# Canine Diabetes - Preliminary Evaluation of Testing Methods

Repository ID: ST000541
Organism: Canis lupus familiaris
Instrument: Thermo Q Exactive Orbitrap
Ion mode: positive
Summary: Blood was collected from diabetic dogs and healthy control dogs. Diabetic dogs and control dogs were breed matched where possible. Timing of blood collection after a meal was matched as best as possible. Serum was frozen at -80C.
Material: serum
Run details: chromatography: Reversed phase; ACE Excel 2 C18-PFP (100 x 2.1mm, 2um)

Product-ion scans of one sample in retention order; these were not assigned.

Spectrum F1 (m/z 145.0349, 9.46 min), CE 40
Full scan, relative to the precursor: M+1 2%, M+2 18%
122.0192 100
121.9661 57
102.9699 2
99.0028 2
97.0077 28
90.0196 9
84.9596 17
81.0144 3
78.9970 6
62.9293 37
60.9868 2
60.9580 3
56.9650 4

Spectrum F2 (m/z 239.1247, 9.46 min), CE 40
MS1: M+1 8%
165.0887 100
128.9974 87
68.0613 75
58.6695 79

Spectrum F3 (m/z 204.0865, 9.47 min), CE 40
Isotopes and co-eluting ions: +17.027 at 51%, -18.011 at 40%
149.0045 62
145.0828 65
112.9051 66
84.9598 100

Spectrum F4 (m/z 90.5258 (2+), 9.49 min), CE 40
175.5033 9
120.1638 8
82.9659 9
76.5153 21
72.4033 9
67.5100 13
64.5347 9
56.9651 100

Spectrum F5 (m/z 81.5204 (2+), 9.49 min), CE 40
76.5151 86
67.5099 17
56.9651 100
50.6154 15

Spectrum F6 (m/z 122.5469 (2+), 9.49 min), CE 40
99.5309 5
97.0285 7
90.5259 4
88.5250 4
88.0231 100
85.5205 4
79.5197 4
79.0179 91
76.5152 40
70.0126 10
67.5099 47
58.5047 11
56.9650 93

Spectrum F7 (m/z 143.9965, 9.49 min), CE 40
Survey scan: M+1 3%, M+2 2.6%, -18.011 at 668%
122.0191 100
121.9660 61
102.9704 6
99.0032 5
97.0077 31
90.0195 7
84.9597 21
81.0142 5
78.9970 7
62.9294 41
60.9578 2
56.9650 4

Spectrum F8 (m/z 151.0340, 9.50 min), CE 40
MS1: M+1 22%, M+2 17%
146.0299 25
133.9736 17
128.0199 58
123.0141 17
118.0354 46
105.0029 90
100.0244 46
97.0094 100
92.0829 25
91.0543 21
88.0043 62
87.0040 19
86.9928 19
69.8989 10
68.9521 14

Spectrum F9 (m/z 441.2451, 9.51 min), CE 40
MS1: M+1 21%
441.2441 100
331.8668 49
214.0487 54
100.1301 53

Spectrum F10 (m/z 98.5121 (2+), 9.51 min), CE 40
131.9740 17
113.9637 34
87.0040 68
82.5101 12
76.5151 16
72.0442 22
71.0489 14
67.1498 14
57.6327 14
57.0450 58
56.9652 100
55.2215 13
52.2152 13
51.7125 13

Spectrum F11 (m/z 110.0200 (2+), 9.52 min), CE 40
131.9740 19
113.9634 29
98.5120 4
97.0096 3
96.0094 30
90.9477 3
88.0041 2
87.5057 5
87.0040 100
86.5056 5
86.0065 2
85.5206 2
77.9986 2
76.5151 2
72.9371 5
66.4909 3
56.9650 2

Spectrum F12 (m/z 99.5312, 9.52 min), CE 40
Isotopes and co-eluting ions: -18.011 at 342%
97.0088 50
85.6605 49
56.9651 100
50.1388 50

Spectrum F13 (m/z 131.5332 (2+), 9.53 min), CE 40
133.9744 15
117.9592 5
116.9718 10
115.9637 18
113.9633 14
108.5175 8
106.0146 13
100.5099 5
99.5121 20
98.5121 7
98.0072 30
97.5258 4
97.0284 17
97.0095 100
96.0095 20
89.0021 13
88.0231 24
88.0040 52
87.5051 6
87.0040 77
86.0180 8
85.5206 32
77.9984 4
77.0126 10
76.5151 43
67.5099 5
60.0447 9
56.9651 21

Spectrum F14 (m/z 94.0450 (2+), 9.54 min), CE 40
118.0351 3
100.0243 4
91.5425 2
89.0396 2
82.5371 9
81.0329 4
80.5352 8
80.0343 54
77.0082 2
72.0279 6
71.5297 10
71.0291 100
69.0268 3
68.5265 14
62.0241 2
59.5214 19
50.5162 3

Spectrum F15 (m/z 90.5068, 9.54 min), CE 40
76.5153 50
67.5100 29
57.8996 6
56.9651 100
54.5030 6

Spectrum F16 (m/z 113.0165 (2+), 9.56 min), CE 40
159.3662 7
151.0420 8
137.9674 8
135.9702 18
119.9572 9
117.9599 46
108.0116 8
107.0124 10
102.8046 7
99.0060 52
98.0071 100
95.0606 9
95.0502 8
91.0012 37
90.9480 9
90.0006 34
89.0021 86
88.2788 7
78.5118 8
72.9372 15
72.0443 8
68.0494 8
67.0546 9
60.9580 9
58.5344 7
53.7765 7
52.8133 7

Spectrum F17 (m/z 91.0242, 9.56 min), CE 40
88.0229 9
83.9906 8
62.8927 9
56.9651 100

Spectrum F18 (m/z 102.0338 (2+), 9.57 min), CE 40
97.0286 5
88.5247 2
88.0232 37
85.5206 8
79.0180 29
76.5151 47
67.5100 47
61.0399 5
60.0448 26
59.0607 2
58.5049 8
56.9651 100

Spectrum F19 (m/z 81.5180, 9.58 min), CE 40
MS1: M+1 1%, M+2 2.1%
65.0180 9
56.9651 100
54.0341 17

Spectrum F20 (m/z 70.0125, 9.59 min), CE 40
52.0226 100

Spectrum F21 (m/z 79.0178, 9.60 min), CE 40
72.7136 18
61.5079 19
60.0447 100
60.0258 18
58.6624 20
57.0144 17
56.9651 88
53.0418 19
52.0186 31

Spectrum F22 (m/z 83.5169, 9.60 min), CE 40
74.7327 76
73.7330 100
71.9009 83
59.9619 88
59.4753 75

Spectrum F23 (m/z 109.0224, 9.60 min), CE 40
96.0094 29
95.0117 4
90.9477 3
87.0040 100
86.0064 10
84.0030 2
77.9982 5
72.9372 6

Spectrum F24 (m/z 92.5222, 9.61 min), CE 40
87.2962 72
74.1191 76
67.6315 71
60.9580 100
50.9755 79

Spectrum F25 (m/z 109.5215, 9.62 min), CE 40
96.0094 26
90.9477 3
87.0040 100
86.0065 5
77.9984 5
72.9370 7

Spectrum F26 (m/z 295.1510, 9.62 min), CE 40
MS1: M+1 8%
295.1529 52
181.0830 80
126.8351 50
123.0413 100

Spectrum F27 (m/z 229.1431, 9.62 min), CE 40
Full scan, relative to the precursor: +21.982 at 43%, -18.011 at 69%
209.2163 99
200.9980 97
92.0820 100
77.8107 85
56.5050 97

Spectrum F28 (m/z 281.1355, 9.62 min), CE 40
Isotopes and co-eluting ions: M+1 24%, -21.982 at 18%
193.0835 100
148.2209 75
119.8127 79
113.4063 71
110.1968 90
95.7260 75
65.0090 70
64.1485 76
58.3314 69

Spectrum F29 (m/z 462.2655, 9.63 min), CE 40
340.9189 100
144.0592 92
62.9221 75
52.0067 82

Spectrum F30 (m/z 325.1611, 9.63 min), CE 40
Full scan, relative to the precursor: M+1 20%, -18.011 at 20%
325.1609 100
190.0306 64
162.5111 66
130.7799 73
121.4144 74
107.7835 62
79.8269 58
56.6792 64

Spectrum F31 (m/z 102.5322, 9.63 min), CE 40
97.0285 3
88.0231 33
79.0178 20
61.0397 7
60.0445 4
56.9651 100

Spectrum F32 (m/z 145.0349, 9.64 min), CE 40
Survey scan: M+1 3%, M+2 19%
145.0357 3
122.0191 100
121.9660 61
102.9701 2
99.0033 5
97.0076 26
90.0196 10
84.9596 15
81.0144 9
78.9970 6
62.9294 45
60.9580 5
56.9650 3

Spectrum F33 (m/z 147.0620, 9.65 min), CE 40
142.0253 7
124.0145 53
123.9643 100
122.0196 8
97.0077 9
91.0543 5
84.9594 5
84.0443 7
64.9275 66
56.9650 8
52.9832 5

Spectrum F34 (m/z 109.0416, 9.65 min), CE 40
105.0143 3
96.0092 28
95.0117 4
90.9478 5
87.0040 100
86.0063 14
77.9986 3
74.9973 2
72.9370 6

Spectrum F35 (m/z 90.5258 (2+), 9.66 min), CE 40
111.7740 9
76.5153 53
67.5102 18
62.5563 7
56.9652 100

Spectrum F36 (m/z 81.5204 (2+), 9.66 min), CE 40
135.8429 24
99.8496 24
91.6233 22
76.5150 25
67.5102 36
66.2724 23
65.4766 21
58.0467 21
57.4976 23
56.9650 100
54.0343 30

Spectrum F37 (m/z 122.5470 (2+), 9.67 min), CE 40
99.5310 5
97.0285 7
90.5258 5
88.5249 5
88.0231 100
85.5206 5
79.5197 4
79.0179 92
76.5152 37
70.0126 10
67.5100 43
58.5048 12
56.9650 89

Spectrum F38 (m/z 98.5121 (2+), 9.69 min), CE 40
139.4433 15
133.7285 16
131.9741 23
118.0556 15
113.9633 21
104.7880 17
94.2126 16
87.0040 72
81.0443 15
77.6080 15
72.0447 14
71.0489 16
57.0450 96
56.9651 100
56.0497 17

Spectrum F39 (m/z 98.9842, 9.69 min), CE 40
98.9842 100
77.9788 9
56.9651 12

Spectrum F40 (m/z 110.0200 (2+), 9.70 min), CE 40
131.9740 20
113.9635 31
98.5121 8
97.0097 4
96.0094 27
90.9477 3
88.0044 3
87.5054 5
87.0040 100
86.5055 4
86.0065 3
77.9988 4
76.5150 2
72.9372 6
66.4908 2

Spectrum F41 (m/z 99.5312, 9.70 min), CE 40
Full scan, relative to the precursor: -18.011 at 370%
87.0045 57
69.0433 50
58.9962 48
57.0451 54
56.9652 100

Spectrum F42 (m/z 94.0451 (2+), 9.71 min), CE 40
118.0351 3
100.0241 4
89.0395 3
82.5370 10
81.0331 3
80.5349 9
80.0344 48
77.0084 2
72.0280 7
71.5297 13
71.0291 100
68.5265 14
62.0239 3
60.0216 3
59.5213 18
50.5162 3

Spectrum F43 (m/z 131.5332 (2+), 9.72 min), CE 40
135.9702 4
133.9745 17
116.9720 7
115.9638 17
113.9635 13
108.5175 9
106.0146 12
100.5101 4
99.5121 18
98.5121 7
98.0072 25
97.5114 4
97.0096 100
96.0094 15
89.0021 13
88.5205 4
88.0231 21
88.0043 51
87.5058 6
87.0040 67
86.0179 6
85.5206 29
77.0127 7
76.5151 36
72.9372 3
67.5101 3
60.0448 7
56.9651 14

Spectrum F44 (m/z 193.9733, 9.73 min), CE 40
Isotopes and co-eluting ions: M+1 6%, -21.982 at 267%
135.0436 100
107.0495 18
70.9913 10
58.0653 25

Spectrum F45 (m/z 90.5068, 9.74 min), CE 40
76.5151 58
67.5100 14
56.9651 100
53.4006 9
52.5312 7

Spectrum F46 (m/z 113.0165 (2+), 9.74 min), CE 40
203.8466 6
192.1553 5
188.4574 5
181.8364 6
137.5105 6
135.9698 24
119.9573 9
118.9674 9
118.1242 5
117.9595 28
107.0133 5
99.0061 27
98.0072 100
96.0805 7
91.0009 23
90.9476 6
90.0006 26
89.5022 6
89.0020 60
85.0649 6
80.1246 5
74.2911 5
72.9371 7
71.6508 5
68.0496 6
67.0545 6
57.0336 7
54.0341 6

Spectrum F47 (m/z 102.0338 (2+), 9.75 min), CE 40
88.0232 35
85.5206 8
79.0177 22
76.5151 50
67.5101 38
61.0398 7
60.0447 39
59.0606 3
58.5049 11
56.9651 100

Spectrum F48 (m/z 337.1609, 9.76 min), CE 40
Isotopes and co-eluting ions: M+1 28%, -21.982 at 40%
234.3326 70
191.6310 73
151.7736 100
142.2928 67
82.3149 73
69.5336 76

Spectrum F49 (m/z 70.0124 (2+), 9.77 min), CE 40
89.4498 100
51.6698 93

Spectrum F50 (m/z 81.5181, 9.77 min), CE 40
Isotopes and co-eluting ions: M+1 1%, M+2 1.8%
79.0543 8
56.9651 100
54.0341 23

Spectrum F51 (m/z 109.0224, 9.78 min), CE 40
96.0094 27
95.0117 2
90.9477 3
87.0040 100
86.0065 9
84.0028 3
77.9986 4
74.9978 3
72.9371 6
